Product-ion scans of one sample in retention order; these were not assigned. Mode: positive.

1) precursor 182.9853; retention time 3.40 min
{113.964, 100}
{131.974, 44}
{159.969, 26}
{123.080, 19}
{141.959, 18}
{90.948, 7}
{95.086, 6}
{165.091, 3}
{137.096, 3}
{154.990, 2}

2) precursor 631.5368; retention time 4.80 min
{631.538, 100}
{519.412, 13}
{364.281, 12}
{476.406, 6}
{390.299, 4}
{502.426, 4}
{123.042, 4}
{209.152, 3}
{137.058, 3}
{195.100, 2}

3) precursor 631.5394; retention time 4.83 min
{631.538, 100}
{519.413, 12}
{364.282, 11}
{476.408, 11}
{390.298, 5}
{430.332, 2}
{123.042, 2}
{502.424, 2}
{186.028, 2}
{446.660, 2}

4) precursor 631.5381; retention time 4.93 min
{631.539, 100}
{519.413, 12}
{364.282, 11}
{476.409, 7}
{123.042, 5}
{390.299, 4}
{502.421, 4}
{237.110, 3}
{156.139, 2}
{209.152, 2}

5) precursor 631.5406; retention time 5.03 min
{631.539, 100}
{364.282, 14}
{519.412, 10}
{123.042, 8}
{476.408, 7}
{502.422, 4}
{390.299, 4}
{137.058, 3}
{209.151, 3}
{181.083, 2}

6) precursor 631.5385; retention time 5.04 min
{631.539, 100}
{519.412, 14}
{364.282, 11}
{476.408, 8}
{123.042, 6}
{390.298, 5}
{181.083, 3}
{209.151, 3}
{235.167, 3}
{502.423, 3}

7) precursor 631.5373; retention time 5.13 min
{631.539, 100}
{519.414, 13}
{364.281, 10}
{476.404, 8}
{390.299, 4}
{123.042, 4}
{502.425, 3}
{209.151, 2}
{197.078, 2}
{430.328, 2}

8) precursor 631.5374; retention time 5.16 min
{631.539, 100}
{364.283, 11}
{519.413, 11}
{476.407, 9}
{390.298, 6}
{502.422, 5}
{123.042, 4}
{235.167, 3}
{137.057, 3}
{209.152, 2}

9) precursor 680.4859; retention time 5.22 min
{495.266, 100}
{439.204, 58}
{607.391, 57}
{551.330, 51}
{663.454, 30}
{383.142, 27}
{327.079, 11}
{99.044, 6}
{97.065, 5}
{113.060, 4}

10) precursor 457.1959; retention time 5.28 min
{123.042, 100}
{137.058, 82}
{121.062, 30}
{197.078, 28}
{237.110, 18}
{253.105, 15}
{164.081, 15}
{327.141, 15}
{195.099, 15}
{179.068, 14}

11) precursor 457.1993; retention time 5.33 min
{123.042, 100}
{137.057, 60}
{121.063, 24}
{197.078, 22}
{179.068, 16}
{237.110, 14}
{193.084, 13}
{181.083, 12}
{195.099, 11}
{267.121, 10}

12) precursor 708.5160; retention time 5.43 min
{495.266, 100}
{551.328, 62}
{607.392, 56}
{439.203, 54}
{663.455, 52}
{383.142, 27}
{327.079, 12}
{99.044, 6}
{608.620, 4}
{123.081, 4}

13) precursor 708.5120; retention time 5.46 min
{495.266, 100}
{439.204, 57}
{551.330, 52}
{607.391, 50}
{663.454, 38}
{383.141, 28}
{327.079, 11}
{123.081, 3}
{97.065, 3}
{335.667, 2}

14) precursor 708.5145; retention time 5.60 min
{495.266, 100}
{607.391, 57}
{551.329, 53}
{439.204, 51}
{663.454, 48}
{383.141, 28}
{327.078, 13}
{691.492, 3}

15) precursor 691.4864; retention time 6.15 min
{691.485, 100}
{327.078, 91}
{565.345, 38}
{453.219, 31}
{579.360, 19}
{439.204, 18}
{85.101, 12}
{635.422, 8}
{123.042, 4}
{383.144, 3}

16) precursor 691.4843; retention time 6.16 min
{327.079, 100}
{691.485, 97}
{565.344, 48}
{453.219, 37}
{439.204, 21}
{579.361, 17}
{85.101, 11}
{635.424, 6}
{509.283, 5}
{123.042, 4}

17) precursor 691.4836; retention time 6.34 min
{691.485, 100}
{327.079, 96}
{565.345, 40}
{453.219, 33}
{579.361, 21}
{439.203, 17}
{85.101, 12}
{123.042, 4}
{251.046, 3}
{123.081, 3}

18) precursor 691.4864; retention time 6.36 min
{327.079, 100}
{691.485, 92}
{565.345, 38}
{453.219, 31}
{579.359, 17}
{439.203, 17}
{85.101, 13}
{251.047, 4}
{453.281, 2}

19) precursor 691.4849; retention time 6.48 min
{327.078, 100}
{691.485, 96}
{565.345, 40}
{453.219, 35}
{579.360, 22}
{439.203, 20}
{85.101, 14}
{251.048, 3}
{123.042, 3}
{123.081, 3}

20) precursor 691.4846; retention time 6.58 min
{691.485, 100}
{327.078, 91}
{565.345, 46}
{453.219, 31}
{579.361, 19}
{439.204, 18}
{85.101, 16}
{251.047, 5}
{123.042, 3}

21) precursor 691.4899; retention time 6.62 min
{327.078, 100}
{691.485, 95}
{565.344, 43}
{453.219, 36}
{579.360, 19}
{439.204, 18}
{85.101, 17}
{123.042, 5}
{251.047, 3}
{99.044, 3}

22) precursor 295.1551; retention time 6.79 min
{90.977, 100}
{237.110, 80}
{295.152, 79}
{158.964, 46}
{195.099, 33}
{179.068, 32}
{123.042, 25}
{123.080, 11}
{226.952, 8}
{207.100, 7}

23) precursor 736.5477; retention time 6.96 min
{719.517, 100}
{327.078, 62}
{593.376, 26}
{453.219, 23}
{579.360, 19}
{85.101, 14}
{467.234, 9}
{691.484, 5}
{123.081, 4}
{705.499, 4}

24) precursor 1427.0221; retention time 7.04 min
{705.501, 100}
{327.078, 43}
{579.359, 34}
{453.219, 27}
{85.101, 7}

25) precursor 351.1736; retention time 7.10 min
{351.178, 100}
{293.136, 70}
{235.094, 21}
{123.042, 15}
{237.110, 10}
{179.068, 8}
{123.080, 5}
{193.083, 5}
{291.157, 5}
{233.116, 4}

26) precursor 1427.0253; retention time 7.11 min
{706.504, 100}
{705.501, 97}
{327.078, 62}
{579.360, 40}
{453.220, 35}
{580.365, 23}
{454.222, 16}
{328.082, 15}
{85.101, 11}
{579.268, 2}

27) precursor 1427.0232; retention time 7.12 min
{706.505, 100}
{705.501, 99}
{327.078, 75}
{453.219, 40}
{579.360, 37}
{580.363, 29}
{85.101, 16}
{328.082, 16}
{454.223, 15}
{330.261, 2}

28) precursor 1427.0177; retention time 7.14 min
{705.501, 100}
{327.078, 42}
{579.360, 30}
{453.219, 28}
{85.101, 7}

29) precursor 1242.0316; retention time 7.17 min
{282.279, 100}
{281.295, 34}
{537.535, 31}
{299.306, 27}

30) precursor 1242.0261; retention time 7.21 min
{282.279, 100}
{281.295, 33}
{537.534, 27}
{299.306, 26}
{536.574, 3}

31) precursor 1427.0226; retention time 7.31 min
{705.501, 100}
{327.078, 41}
{579.360, 31}
{453.219, 25}
{85.101, 8}

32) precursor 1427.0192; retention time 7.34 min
{705.501, 100}
{327.078, 40}
{579.360, 33}
{453.219, 27}
{85.101, 8}

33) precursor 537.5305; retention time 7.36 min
{282.279, 100}
{281.295, 30}
{299.306, 22}

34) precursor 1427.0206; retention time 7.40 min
{706.504, 100}
{705.501, 100}
{327.078, 63}
{579.361, 39}
{453.219, 36}
{580.364, 24}
{328.081, 16}
{85.101, 15}
{454.224, 15}
{251.046, 2}

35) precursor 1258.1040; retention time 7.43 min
{552.608, 100}
{553.611, 83}
{296.331, 41}
{297.335, 13}
{534.597, 8}
{535.601, 4}
{300.327, 3}
{282.315, 2}

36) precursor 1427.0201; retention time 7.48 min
{705.501, 100}
{327.078, 36}
{579.360, 31}
{453.219, 23}
{85.101, 7}

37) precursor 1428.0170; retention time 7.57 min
{705.501, 100}
{706.504, 97}
{327.079, 63}
{579.360, 33}
{453.219, 30}
{580.364, 21}
{454.223, 14}
{328.081, 14}
{85.101, 14}
{327.040, 3}

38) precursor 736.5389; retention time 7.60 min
{719.517, 100}
{327.078, 57}
{593.376, 27}
{453.219, 25}
{579.359, 15}
{467.234, 11}
{85.101, 9}
{705.505, 3}
{97.065, 3}
{327.040, 3}

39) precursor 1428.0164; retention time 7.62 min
{706.505, 100}
{705.501, 94}
{327.078, 57}
{579.361, 38}
{453.219, 35}
{580.364, 22}
{85.101, 18}
{328.082, 17}
{454.222, 16}
{705.376, 4}

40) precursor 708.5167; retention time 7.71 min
{495.266, 100}
{439.203, 46}
{607.391, 46}
{551.328, 45}
{663.455, 45}
{383.140, 21}
{167.980, 12}
{327.077, 10}
{200.953, 8}
{409.174, 6}

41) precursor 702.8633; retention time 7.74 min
{226.952, 100}
{158.964, 49}
{90.977, 37}
{362.927, 21}
{430.914, 6}
{294.939, 6}

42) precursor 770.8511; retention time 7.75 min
{226.952, 100}
{158.964, 43}
{90.977, 35}
{362.927, 24}
{430.913, 12}
{294.940, 4}

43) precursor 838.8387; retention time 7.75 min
{226.952, 100}
{158.964, 45}
{90.977, 29}
{362.926, 29}
{430.914, 23}
{294.939, 6}
{498.902, 4}

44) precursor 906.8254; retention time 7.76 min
{226.952, 100}
{158.964, 45}
{362.927, 29}
{430.917, 27}
{90.977, 26}
{726.613, 5}
{886.334, 4}
{417.962, 4}
{598.772, 4}
{255.144, 4}

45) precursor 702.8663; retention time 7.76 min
{226.952, 100}
{158.964, 47}
{90.977, 43}
{362.927, 18}
{294.938, 5}
{430.914, 5}
{216.923, 2}

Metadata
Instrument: Q Exactive
Study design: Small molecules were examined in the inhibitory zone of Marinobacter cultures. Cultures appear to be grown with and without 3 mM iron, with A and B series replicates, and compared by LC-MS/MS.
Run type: blank
Study: Bacterial inhibitory zone exp 20190118
Accession: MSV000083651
